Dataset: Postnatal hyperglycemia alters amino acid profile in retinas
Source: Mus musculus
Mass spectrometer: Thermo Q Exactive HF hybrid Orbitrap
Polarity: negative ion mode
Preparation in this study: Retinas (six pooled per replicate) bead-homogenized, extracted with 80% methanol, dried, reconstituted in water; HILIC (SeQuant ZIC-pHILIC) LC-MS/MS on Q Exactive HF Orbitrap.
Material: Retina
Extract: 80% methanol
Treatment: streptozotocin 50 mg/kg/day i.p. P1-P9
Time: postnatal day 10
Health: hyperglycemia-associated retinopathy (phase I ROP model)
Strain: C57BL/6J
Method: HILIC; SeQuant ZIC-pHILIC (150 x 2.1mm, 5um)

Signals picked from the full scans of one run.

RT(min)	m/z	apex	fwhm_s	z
24.58	334.896	1.5e6	21	1
24.58	400.867	1.4e6	32	-
24.58	206.949	8.1e5	22	1
24.58	145.982	2.9e5	21	1
24.58	356.904	2.7e5	19	1
24.58	250.939	2.0e5	22	1
24.58	312.914	2.0e5	19	1
24.58	506.832	2.0e5	42	-
24.60	347.885	4.7e5	44	1
24.60	367.881	4.0e5	44	-
24.62	612.796	2.1e5	41	-
24.89	244.905	2.6e5	15	-
24.91	204.912	6.4e5	16	1
24.98	138.940	5.8e5	29	-
25.06	182.930	7.1e5	31	1
25.22	220.886	1.1e6	43	-
25.24	276.853	2.9e5	37	-
25.35	400.815	3.1e5	22	1
25.35	97.983	2.7e5	37	-
25.35	320.843	2.2e5	35	-
25.37	116.958	1.9e7	37	1
25.37	238.859	2.6e6	25	1
25.37	72.968	1.8e6	35	-
25.37	292.827	1.7e6	24	-
25.37	436.773	1.2e6	21	1
25.37	374.773	9.8e5	21	-
25.37	338.815	8.2e5	24	1
25.37	216.915	6.0e5	25	-
25.37	254.871	3.7e5	22	-
25.37	536.730	3.3e5	21	-
25.41	139.974	1.0e7	33	1
25.41	177.930	9.2e5	28	-
25.43	160.948	1.6e7	35	1
25.43	236.860	1.3e7	25	1
25.43	198.904	9.1e6	30	1
25.43	95.984	4.4e6	37	-
25.43	154.914	2.9e6	30	1
25.43	336.817	2.9e6	24	1
25.43	260.905	2.2e6	28	1
25.43	298.861	2.2e6	25	1
25.43	398.817	1.2e6	22	-
25.43	119.000	4.7e5	28	1
25.43	294.825	4.6e5	24	-
25.43	438.771	4.1e5	21	-
25.43	360.862	3.9e5	25	1
25.43	498.774	3.2e5	21	1
25.43	376.771	3.1e5	22	-
25.43	430.739	2.6e5	20	-
25.43	474.729	2.3e5	21	-
25.53	106.040	2.4e5	5	-
26.18	204.912	2.2e5	47	1
